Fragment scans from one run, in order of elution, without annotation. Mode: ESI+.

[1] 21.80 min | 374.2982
No. m/z RA
1 73.0495 240
2 105.0675 135
3 137.0897 116
4 181.0703 178
5 209.0892 143
6 251.9871 105
7 252.9675 420
8 253.9615 710
9 267.9982 487
10 269.0019 325
11 270.0039 163
12 303.2435 173
13 321.2326 118
14 358.0805 1000

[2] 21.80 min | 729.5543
No. m/z RA
1 353.2101 51
2 355.2335 204
3 371.2204 418
4 378.2934 158
5 379.2769 158
6 395.2378 108
7 395.2729 54
8 395.2953 162
9 396.2916 432
10 397.2142 162
11 397.2622 135
12 397.2773 108
13 397.3065 1000
14 399.2403 108

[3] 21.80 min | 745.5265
No. m/z RA
1 351.1986 157
2 351.2205 297
3 355.2470 1000
4 371.2177 51
5 373.1902 68
6 391.1717 35
7 413.2129 54
8 413.2344 71
9 413.2603 36
10 413.2961 18
11 417.2606 36
12 417.2951 90
13 745.5321 96

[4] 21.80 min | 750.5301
No. m/z RA
1 352.3341 88
2 355.2511 756
3 356.2263 44
4 356.2505 295
5 378.2682 92
6 395.3093 23
7 417.2565 75
8 417.2766 725
9 417.3124 48
10 418.2598 459
11 418.2811 1000
12 732.3469 64

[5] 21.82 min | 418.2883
No. m/z RA
1 67.0544 71
2 72.0791 37
3 90.0881 82
4 336.1964 317
5 354.2145 163
6 372.1166 333
7 372.2033 1000
8 372.2172 708

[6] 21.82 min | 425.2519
No. m/z RA
1 266.0582 195
2 335.2195 910
3 353.1675 37
4 425.2570 1000

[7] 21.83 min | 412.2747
No. m/z RA
1 72.0799 49
2 152.1031 36
3 240.0327 90
4 335.1784 398
5 371.2228 167
6 412.2808 1000

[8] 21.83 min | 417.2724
No. m/z RA
1 92.0491 17
2 121.0662 10
3 158.9553 11
4 188.1114 12
5 207.0727 31
6 256.1586 21
7 256.1688 21
8 270.0617 7
9 335.1732 64
10 335.1961 36
11 353.2005 122
12 371.1698 17
13 371.2102 317
14 417.2727 1000

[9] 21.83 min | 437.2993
No. m/z RA
1 84.0827 339
2 130.0883 133
3 244.1333 61
4 263.2039 63
5 344.2497 72
6 362.2833 518
7 391.1895 1000
8 391.2973 539

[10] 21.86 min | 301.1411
No. m/z RA
1 119.0892 105
2 127.0031 108
3 211.1389 47
4 301.1380 1000

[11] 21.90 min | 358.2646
No. m/z RA
1 81.0726 52
2 98.9807 28
3 124.1193 64
4 165.0665 166
5 242.1132 45
6 304.1853 150
7 304.1956 50
8 335.1848 52
9 340.2004 317
10 341.0826 212
11 341.0999 1000

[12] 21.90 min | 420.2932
No. m/z RA
1 55.0562 146
2 79.0590 131
3 81.0708 288
4 99.0797 122
5 117.0754 160
6 121.1065 244
7 149.0165 150
8 155.1010 322
9 179.1423 148
10 241.1929 344
11 277.2128 1000
12 295.2276 839
13 374.2224 285
14 420.2960 378

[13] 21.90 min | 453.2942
No. m/z RA
1 70.0632 169
2 107.0871 52
3 128.0678 657
4 145.0941 243
5 151.0701 248
6 175.0750 267
7 175.1095 534
8 330.2309 183
9 417.2891 412
10 435.2556 105
11 435.2812 1000
12 453.2983 107

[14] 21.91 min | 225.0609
No. m/z RA
1 55.0581 49
2 57.0742 40
3 67.0569 44
4 69.0751 11
5 105.0263 109
6 127.0531 30
7 162.9442 68
8 166.9862 129
9 180.9571 36
10 191.0071 83
11 191.9995 111
12 192.9984 1000
13 209.0324 567

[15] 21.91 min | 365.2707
No. m/z RA
1 81.0771 204
2 148.1092 104
3 176.1073 151
4 365.2760 1000

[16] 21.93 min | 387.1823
No. m/z RA
1 203.0491 100
2 227.0348 144
3 239.0364 264
4 241.0576 113
5 253.0513 138
6 257.0427 153
7 283.1118 146
8 321.1495 131
9 333.1472 424
10 349.1500 256
11 351.1591 994
12 367.1588 145
13 369.1664 665
14 387.1814 1000

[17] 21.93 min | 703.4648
No. m/z RA
1 317.1905 10
2 335.1924 120
3 353.2048 57
4 355.2407 15
5 371.2120 1000
6 703.4705 772

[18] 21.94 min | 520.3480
No. m/z RA
1 109.0678 300
2 149.1298 95
3 209.1906 393
4 281.0540 104
5 287.2431 145
6 305.2486 1000
7 323.2456 210
8 323.2608 252
9 341.2437 115
10 341.2828 201
11 416.0389 127
12 467.3039 471
13 485.3064 736
14 485.3389 137

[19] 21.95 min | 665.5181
No. m/z RA
1 81.0696 52
2 123.1136 29
3 135.1130 33
4 149.1283 35
5 185.1200 47
6 209.1502 50
7 243.2102 54
8 261.2187 218
9 279.2320 1000
10 297.2411 903
11 315.2393 41
12 315.2601 111
13 333.2609 334
14 351.1428 43

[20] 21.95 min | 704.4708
No. m/z RA
1 237.0736 36
2 335.1792 135
3 336.1867 29
4 353.1807 15
5 353.2006 58
6 371.2134 686
7 372.2115 1000
8 704.4731 710

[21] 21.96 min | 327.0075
No. m/z RA
1 51.0236 36
2 77.0394 142
3 80.9771 157
4 81.0682 67
5 98.9840 1000
6 151.0583 184
7 152.0581 462
8 153.0678 108
9 168.0602 243
10 215.0218 621
11 229.0977 113
12 233.0229 152

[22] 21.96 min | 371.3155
No. m/z RA
1 73.0490 349
2 129.0564 74
3 178.9657 53
4 206.9952 64
5 222.9370 72
6 248.9873 225
7 250.9688 555
8 265.0186 160
9 266.1662 66
10 266.9983 1000
11 281.0477 207
12 335.1861 256
13 353.1995 98
14 355.0697 249

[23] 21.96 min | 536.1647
No. m/z RA
1 147.0670 158
2 221.0814 146
3 223.0777 98
4 248.9909 138
5 265.0223 142
6 281.0513 1000
7 326.9676 178
8 341.0110 141
9 341.0252 121
10 415.0191 178
11 415.0330 222
12 503.0941 110
13 503.1161 159
14 519.1375 510

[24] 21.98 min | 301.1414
No. m/z RA
1 67.0590 88
2 84.9652 148
3 107.0914 28
4 129.0684 122
5 188.1133 74
6 189.1128 147
7 301.1378 1000

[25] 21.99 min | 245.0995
No. m/z RA
1 70.0722 649
2 87.0451 128
3 93.0679 88
4 98.0561 90
5 110.9801 96
6 120.0758 1000
7 131.0641 418

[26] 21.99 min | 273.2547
No. m/z RA
1 81.0693 210
2 91.0520 1000
3 95.0849 454
4 128.0674 791
5 169.0138 908

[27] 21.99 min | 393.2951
No. m/z RA
1 71.0869 99
2 149.0223 1000
3 150.0212 573
4 150.0309 355
5 311.1535 619
6 347.1320 436
7 375.2594 453
8 376.2470 908

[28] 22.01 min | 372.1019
No. m/z RA
1 73.0495 322
2 74.0501 97
3 133.0099 78
4 223.9365 81
5 248.9980 143
6 249.9940 129
7 250.9592 136
8 251.9650 486
9 265.0234 154
10 266.0162 236
11 266.9989 405
12 268.0015 1000
13 282.0490 318
14 356.0668 884

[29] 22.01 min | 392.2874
No. m/z RA
1 71.0852 108
2 121.0233 35
3 121.0293 88
4 149.0237 1000
5 150.0259 685
6 167.0347 117
7 269.0051 17
8 270.9936 35

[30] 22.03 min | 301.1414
No. m/z RA
1 55.9353 123
2 79.0553 146
3 149.1008 1000

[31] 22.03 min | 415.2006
No. m/z RA
1 153.0216 36
2 167.0412 38
3 181.0508 81
4 197.0089 31
5 211.0631 425
6 225.0850 27
7 239.0670 39
8 240.0678 82
9 291.1633 43
10 333.1761 300
11 351.1734 61
12 351.1932 89
13 369.1931 1000
14 387.2079 50

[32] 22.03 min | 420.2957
No. m/z RA
1 67.0555 114
2 91.0532 132
3 95.0883 147
4 97.0990 91
5 149.0203 113
6 150.0255 99
7 151.1172 228
8 155.1034 144
9 165.1250 342
10 175.1131 92
11 241.1916 108
12 277.2141 1000
13 295.2293 318
14 367.2566 311

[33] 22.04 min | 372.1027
No. m/z RA
1 73.0491 332
2 74.0483 108
3 206.0180 193
4 249.9889 227
5 250.9615 342
6 251.9678 568
7 265.0198 146
8 266.0289 139
9 266.9988 418
10 268.0011 1000
11 282.0490 189
12 355.1220 102
13 356.0694 593
14 372.1070 104

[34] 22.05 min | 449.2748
No. m/z RA
1 67.0563 29
2 79.0611 21
3 93.0687 51
4 94.0393 29
5 97.0992 23
6 109.1028 28
7 135.1156 45
8 137.0458 816
9 277.2253 89
10 295.2094 10
11 431.2626 1000
12 449.2733 650

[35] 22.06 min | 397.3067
No. m/z RA
1 72.0828 381
2 110.0972 269
3 128.8952 97
4 137.0573 200
5 208.1365 185
6 221.9650 127
7 273.1829 424
8 307.2288 150
9 344.2534 159
10 344.2752 119
11 362.2678 855
12 362.2857 163
13 379.2777 417
14 379.3143 1000

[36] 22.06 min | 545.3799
No. m/z RA
1 348.2871 84
2 377.3178 70
3 383.2817 132
4 425.2506 130
5 425.2750 574
6 443.3210 1000
7 455.3200 211
8 473.3299 235
9 491.3365 90
10 509.2842 81
11 509.3466 81
12 509.3652 102
13 527.3616 166
14 545.3840 337

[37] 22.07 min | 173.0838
No. m/z RA
1 55.0586 218
2 55.9361 183
3 56.9452 148
4 62.9850 349
5 67.0527 120
6 71.0619 350
7 72.9397 125
8 76.0246 213
9 77.0431 129
10 90.9032 1000
11 90.9767 70
12 103.0320 99
13 144.0791 616
14 173.0834 386

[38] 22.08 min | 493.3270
No. m/z RA
1 72.0808 41
2 123.1167 18
3 135.0779 28
4 150.0904 133
5 151.0840 20
6 163.0793 77
7 175.1155 43
8 344.2514 90
9 344.2658 45
10 349.1503 45
11 439.2999 1000
12 475.3151 35
13 475.3305 18
14 493.3222 232

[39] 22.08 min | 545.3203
No. m/z RA
1 150.0934 59
2 346.2848 107
3 348.2914 162
4 383.2548 151
5 383.2830 113
6 425.2755 1000
7 443.3285 837
8 455.3237 103
9 473.3463 188
10 491.3497 181
11 509.3088 185
12 509.3586 271
13 527.3599 552
14 545.3242 850

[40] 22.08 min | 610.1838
No. m/z RA
1 73.0476 89
2 147.0622 63
3 207.0321 30
4 221.0781 31
5 221.0871 238
6 250.9709 66
7 265.0135 51
8 266.9988 558
9 268.9797 17
10 281.0506 304
11 326.9641 37
12 355.0717 1000
13 400.9785 247
14 610.1918 256

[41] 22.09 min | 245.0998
No. m/z RA
1 70.0657 119
2 87.0415 66
3 103.0519 144
4 120.0765 78
5 120.0828 331
6 153.0652 44
7 154.0765 352
8 245.0989 1000

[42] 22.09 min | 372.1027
No. m/z RA
1 73.0488 343
2 74.0485 94
3 206.9950 90
4 248.9919 198
5 249.9894 93
6 250.9707 161
7 251.9635 426
8 266.0189 185
9 266.9963 363
10 268.0003 1000
11 282.0492 151
12 285.0046 66
13 356.0612 169
14 356.0736 235

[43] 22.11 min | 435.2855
No. m/z RA
1 100.0807 85
2 128.0669 264
3 145.0955 153
4 157.0913 142
5 167.0689 146
6 175.0822 93
7 180.0959 95
8 227.1773 85
9 247.2074 133
10 330.2332 128
11 330.2521 103
12 360.2611 107
13 417.2859 361
14 435.2844 1000

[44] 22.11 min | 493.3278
No. m/z RA
1 147.0827 52
2 150.0913 174
3 164.0711 87
4 165.0883 87
5 186.1061 85
6 245.2060 53
7 344.2606 42
8 361.3076 65
9 439.2591 107
10 439.2952 1000
11 457.3010 177
12 475.2856 37
13 475.3092 124
14 493.3281 170

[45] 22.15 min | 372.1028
No. m/z RA
1 73.0476 364
2 74.0483 84
3 178.9693 91
4 207.0298 81
5 208.0270 125
6 249.9872 101
7 250.9698 257
8 251.9676 387
9 266.0126 86
10 267.0010 429
11 268.0005 1000
12 282.0527 279
13 355.1105 71
14 356.0725 453

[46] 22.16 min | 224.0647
No. m/z RA
1 115.9982 95
2 118.9988 96
3 134.0087 178
4 137.9625 155
5 161.9528 177
6 163.9767 103
7 165.9842 94
8 177.9886 78
9 189.9836 81
10 190.0157 121
11 190.9980 203
12 191.9987 958
13 207.0307 201
14 208.0332 1000

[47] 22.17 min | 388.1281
No. m/z RA
1 73.0498 253
2 111.0462 58
3 147.0608 87
4 149.0449 75
5 222.9425 72
6 250.9701 367
7 265.0216 106
8 267.0009 779
9 281.0504 121
10 281.0645 121
11 325.2338 99
12 355.0668 1000
13 371.0962 59
14 371.1085 106

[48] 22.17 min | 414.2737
No. m/z RA
1 149.0981 38
2 414.2693 1000

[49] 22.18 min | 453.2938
No. m/z RA
1 81.0765 44
2 128.0734 306
3 145.0945 118
4 191.1031 34
5 213.1605 72
6 330.2412 179
7 330.2669 179
8 360.2333 140
9 417.2617 301
10 435.2571 103
11 435.2902 1000

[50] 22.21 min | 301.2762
No. m/z RA
1 91.0592 448
2 95.0085 177
3 95.0853 236
4 127.0052 615
5 131.0746 208
6 135.0031 282
7 141.0629 558
8 143.0899 449
9 173.0899 319
10 184.0837 329
11 195.0768 169
12 231.1014 368
13 259.0927 1000
14 259.1024 400

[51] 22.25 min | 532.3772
No. m/z RA
1 144.1014 33
2 236.1472 504
3 328.9954 42
4 352.1797 51
5 369.1947 109
6 370.1988 192
7 387.1709 31
8 388.1545 31
9 419.1796 32
10 443.2253 33
11 471.1432 34
12 486.2400 56
13 514.2523 35
14 532.3835 1000

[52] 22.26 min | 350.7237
No. m/z RA
1 67.0571 249
2 81.0726 190
3 155.1110 127
4 156.1090 128
5 157.1148 365
6 163.0456 151
7 181.0530 233
8 211.0636 1000
9 212.0683 137
10 221.0337 140
11 239.0547 97
12 240.0698 98
13 333.1691 431
14 334.1754 230

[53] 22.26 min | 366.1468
No. m/z RA
1 82.9584 46
2 91.0590 390
3 149.0251 312
4 152.9991 190
5 171.0076 134
6 209.0228 148
7 227.0362 1000

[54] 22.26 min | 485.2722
No. m/z RA
1 485.2071 28
2 485.2474 414
3 485.2758 1000
4 485.3149 345

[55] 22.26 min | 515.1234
No. m/z RA
1 109.0987 39
2 211.0536 406
3 211.0687 82
4 333.1648 206
5 339.9779 347
6 351.1904 494
7 369.1811 217
8 369.2030 792
9 369.2270 72
10 405.0842 379
11 409.1033 457
12 425.2808 155
13 451.1087 1000
14 469.1161 938

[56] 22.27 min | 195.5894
No. m/z RA
1 55.9387 646
2 68.9421 261
3 72.9433 67
4 77.0368 1000
5 82.9610 72
6 89.0625 297
7 97.9690 311
8 107.0485 325
9 108.0452 163
10 108.0569 408
11 121.0313 259
12 136.0475 641

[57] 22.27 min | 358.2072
No. m/z RA
1 81.0709 439
2 82.9582 197
3 133.1079 250
4 138.9849 192
5 143.0522 194
6 172.0418 213
7 213.1080 237
8 237.0276 250
9 312.1426 287
10 322.1919 389
11 322.2932 194
12 340.2734 300
13 341.0921 1000
14 349.1465 607

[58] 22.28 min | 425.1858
No. m/z RA
1 128.9651 111
2 181.0331 109
3 197.0272 160
4 225.0228 159
5 227.0343 1000
6 228.0418 196
7 239.0258 226
8 244.0339 203
9 244.0475 356
10 245.0602 153
11 353.2371 122
12 366.1540 542
13 379.1460 285
14 384.1500 127

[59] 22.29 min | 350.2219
No. m/z RA
1 67.0556 129
2 81.0733 67
3 109.1001 105
4 147.0145 80
5 155.1071 71
6 156.1134 180
7 157.1161 165
8 179.0334 59
9 181.0532 270
10 195.0661 61
11 211.0630 1000
12 295.2238 90
13 315.1543 93
14 333.1791 303

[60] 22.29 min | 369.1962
No. m/z RA
1 110.9750 61
2 121.1019 63
3 149.0259 84
4 165.0587 59
5 167.0598 216
6 181.0486 210
7 211.0627 1000
8 229.0694 87
9 239.0536 143
10 272.0610 76
11 279.2389 58
12 333.1793 588
13 351.1729 270
14 351.1924 205

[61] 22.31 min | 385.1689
No. m/z RA
1 143.0882 62
2 145.0962 140
3 172.1091 68
4 195.0177 72
5 227.0339 542
6 227.0508 78
7 241.0568 80
8 242.1582 1000
9 255.0269 370
10 255.0636 165
11 256.0432 289
12 270.1414 169
13 277.1977 129
14 349.1444 481

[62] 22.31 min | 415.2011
No. m/z RA
1 153.0172 24
2 167.0325 47
3 181.0533 82
4 211.0638 420
5 239.0572 69
6 240.0602 66
7 257.0638 26
8 333.1721 192
9 351.1861 158
10 368.0249 80
11 369.1937 1000
12 369.2243 25
13 387.2020 39
14 397.2964 26

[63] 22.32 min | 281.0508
No. m/z RA
1 55.0548 64
2 66.0453 35
3 73.0481 37
4 149.0262 573
5 149.9058 53
6 150.0292 1000
7 151.0243 211
8 151.0371 106
9 167.1138 111
10 179.0041 172
11 190.9976 178
12 248.9805 475
13 265.0237 700

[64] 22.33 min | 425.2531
No. m/z RA
1 55.9353 88
2 55.9397 29
3 126.9480 176
4 167.0636 151
5 182.0379 53
6 209.0319 169
7 225.0190 176
8 227.0401 1000
9 240.0479 242
10 266.1276 318
11 338.1627 215
12 353.2165 147
13 425.2539 926

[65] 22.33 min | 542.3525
No. m/z RA
1 162.0823 270
2 440.2945 1000
3 506.3189 119
4 524.3511 485

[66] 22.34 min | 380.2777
No. m/z RA
1 72.0839 81
2 81.0703 52
3 135.0802 74
4 147.0782 97
5 163.0783 77
6 165.0770 54
7 177.0804 53
8 203.1096 60
9 246.1945 135
10 274.1784 56
11 317.2621 57
12 345.2589 518
13 362.2835 1000
14 363.2699 118

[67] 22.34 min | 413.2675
No. m/z RA
1 237.1116 374
2 239.0998 375
3 301.1372 1000
4 367.1688 349
5 367.1877 349

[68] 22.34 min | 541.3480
No. m/z RA
1 150.0904 150
2 162.0956 170
3 302.2180 155
4 342.2469 247
5 344.2770 207
6 439.2923 187
7 457.2890 238
8 457.3099 1000
9 469.2919 579
10 469.3086 241
11 487.3114 909
12 505.3380 150
13 523.3235 840
14 523.3547 611

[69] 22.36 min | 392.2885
No. m/z RA
1 65.0439 35
2 67.0579 18
3 114.0925 35
4 121.0283 149
5 122.0287 66
6 149.0234 1000
7 150.0269 793
8 167.0375 42
9 168.0412 21

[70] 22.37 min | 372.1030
No. m/z RA
1 73.0480 402
2 74.0502 82
3 207.0319 82
4 208.0315 71
5 223.9316 114
6 249.9900 54
7 250.9693 216
8 251.9668 503
9 265.0251 111
10 266.0178 148
11 266.9995 469
12 268.0001 1000
13 282.0458 120
14 356.0678 385

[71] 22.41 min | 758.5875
No. m/z RA
1 245.1891 18
2 273.1856 28
3 274.1935 16
4 281.0562 15
5 290.2099 21
6 291.2178 15
7 341.0199 15
8 344.2595 102
9 345.2605 93
10 361.2845 340
11 362.2887 321
12 379.0889 10
13 379.2954 950
14 380.2969 1000

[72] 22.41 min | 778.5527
No. m/z RA
1 359.2191 25
2 362.2802 25
3 362.2990 25
4 378.2894 34
5 379.2813 69
6 379.3053 111
7 380.3001 116
8 381.3143 52
9 382.3254 69
10 399.2668 669
11 400.2638 591
12 400.3064 26
13 401.2799 906
14 402.2850 1000

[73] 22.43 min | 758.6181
No. m/z RA
1 245.1994 22
2 255.1816 15
3 281.0468 14
4 341.0142 37
5 344.2572 66
6 344.2787 22
7 345.2705 76
8 361.2858 240
9 362.2893 268
10 363.2590 39
11 379.2958 930
12 380.2980 1000
13 415.0430 13
14 503.1050 14

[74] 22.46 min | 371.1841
No. m/z RA
1 73.0493 329
2 129.0574 58
3 133.0138 49
4 178.9638 52
5 205.0157 46
6 222.9379 84
7 248.9884 207
8 250.9677 505
9 265.0154 138
10 266.9996 1000
11 268.9803 70
12 281.0514 239
13 285.0163 58
14 355.0681 381

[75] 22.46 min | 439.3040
No. m/z RA
1 349.2661 111
2 349.2838 144
3 379.2361 116
4 439.3008 1000

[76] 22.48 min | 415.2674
No. m/z RA
1 181.0540 53
2 207.0704 39
3 209.0769 43
4 221.0921 41
5 223.1079 52
6 225.0837 56
7 237.0788 84
8 239.0968 58
9 251.0964 271
10 297.1210 51
11 333.1691 172
12 351.1942 121
13 369.1977 1000
14 415.2650 172

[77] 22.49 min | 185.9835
No. m/z RA
1 55.9399 168
2 56.9450 486
3 56.9687 169
4 71.9523 238
5 72.9385 48
6 84.0436 462
7 84.0818 154
8 84.9589 129
9 84.9640 1000
10 85.0271 207
11 114.0583 688
12 126.0584 63
13 126.0885 63
14 145.0831 68

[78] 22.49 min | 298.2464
No. m/z RA
1 73.0524 42
2 76.0302 85
3 81.0710 55
4 140.9223 58
5 179.9949 33
6 192.0070 151
7 221.9610 72
8 249.9859 708
9 266.0080 79
10 266.0195 357
11 280.2337 203
12 281.0565 204
13 282.0512 1000

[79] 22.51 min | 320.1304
No. m/z RA
1 91.0566 91
2 128.0657 85
3 129.0726 47
4 141.0689 97
5 143.0847 254
6 164.1092 53
7 166.0757 70
8 169.0653 53
9 183.1087 185
10 198.1285 528
11 200.1078 77
12 226.1235 1000
13 244.0994 374
14 272.1300 843

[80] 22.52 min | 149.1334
No. m/z RA
1 51.0286 46
2 59.0564 137
3 61.0303 76
4 65.0417 1000
5 71.9335 247
6 72.9402 111
7 73.0499 111
8 73.0682 152
9 77.0391 185
10 80.0256 174
11 80.0510 87
12 89.9452 92
13 93.0351 732
14 121.0277 479

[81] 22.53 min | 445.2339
No. m/z RA
1 84.9618 19
2 135.0114 82
3 189.0201 28
4 238.0569 47
5 283.1259 118
6 285.1551 34
7 311.1325 35
8 341.0258 28
9 399.2276 1000

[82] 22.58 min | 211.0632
No. m/z RA
1 56.9639 145
2 67.0533 52
3 70.0646 121
4 97.0721 95
5 115.0569 137
6 138.1219 75
7 140.0459 76
8 141.0531 76
9 166.0429 83
10 167.0592 207
11 168.0668 249
12 169.0733 1000
13 192.0632 89
14 194.0741 134

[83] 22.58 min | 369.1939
No. m/z RA
1 81.0688 66
2 165.0541 58
3 167.0393 156
4 181.0571 269
5 211.0634 1000
6 225.0789 61
7 225.0876 189
8 229.0772 74
9 239.0590 139
10 240.0688 88
11 241.0714 76
12 333.1734 547
13 351.1881 229
14 369.1974 994

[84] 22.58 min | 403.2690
No. m/z RA
1 55.0601 203
2 79.0560 364
3 95.0829 160
4 107.0847 396
5 142.0807 260
6 147.1198 199
7 165.1249 210
8 259.1983 176
9 259.2114 176
10 277.2121 1000
11 295.0714 563
12 313.0952 386
13 368.3253 419
14 385.0690 536

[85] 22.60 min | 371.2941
No. m/z RA
1 73.0483 407
2 101.0585 49
3 129.0534 77
4 133.0119 63
5 207.0307 66
6 222.9325 97
7 248.9907 211
8 250.9655 658
9 265.0196 197
10 266.1511 48
11 266.9999 1000
12 268.9763 105
13 281.0501 162
14 355.0720 324

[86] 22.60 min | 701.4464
No. m/z RA
1 212.0648 16
2 335.1828 67
3 351.1904 41
4 361.2712 21
5 361.2897 35
6 369.1714 35
7 369.1983 257
8 370.1801 56
9 370.1992 165
10 371.2068 614
11 371.2479 21
12 388.2120 22
13 389.2137 22
14 701.4493 1000

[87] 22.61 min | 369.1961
No. m/z RA
1 123.0026 62
2 163.0414 56
3 165.0585 48
4 181.0521 218
5 211.0648 807
6 221.0539 46
7 222.0602 47
8 225.0750 94
9 229.0742 76
10 240.0662 121
11 333.1584 85
12 333.1734 243
13 351.1816 198
14 369.1946 1000

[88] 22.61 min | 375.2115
No. m/z RA
1 107.0851 73
2 109.0985 59
3 131.0943 211
4 151.0791 70
5 177.1345 113
6 187.0621 136
7 199.0740 308
8 217.0834 438
9 235.0900 65
10 254.9644 203
11 268.9998 93
12 271.0034 117
13 279.2476 95
14 375.2092 1000

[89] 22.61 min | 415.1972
No. m/z RA
1 181.0553 55
2 195.0733 28
3 197.0126 47
4 211.0647 294
5 225.0768 24
6 240.0595 30
7 240.0728 57
8 315.1835 25
9 333.1709 107
10 333.1829 39
11 351.1855 137
12 368.0163 22
13 369.1938 1000
14 387.2075 29

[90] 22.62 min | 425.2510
No. m/z RA
1 100.9343 55
2 195.0103 115
3 195.1019 57
4 209.0287 139
5 225.0180 267
6 227.0378 874
7 228.0459 248
8 240.0461 85
9 245.0473 64
10 270.0528 68
11 309.0806 72
12 335.2180 1000
13 338.1542 126
14 425.2563 494

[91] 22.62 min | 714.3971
No. m/z RA
1 227.0365 479
2 332.1434 407
3 349.1482 242
4 353.2356 206
5 354.2405 113
6 366.1395 229
7 367.1611 267
8 384.1601 234
9 385.1695 1000
10 443.1782 283
11 570.2743 143
12 587.2546 169
13 587.2943 912
14 714.4009 821

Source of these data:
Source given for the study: vinegar
Instrument: Agilent 5977B,  TripleTOF5600
Material: commercial vinegar
Project: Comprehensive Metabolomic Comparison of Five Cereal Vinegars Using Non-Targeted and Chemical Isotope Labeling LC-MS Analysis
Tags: GC-MS, LC-MS
MassIVE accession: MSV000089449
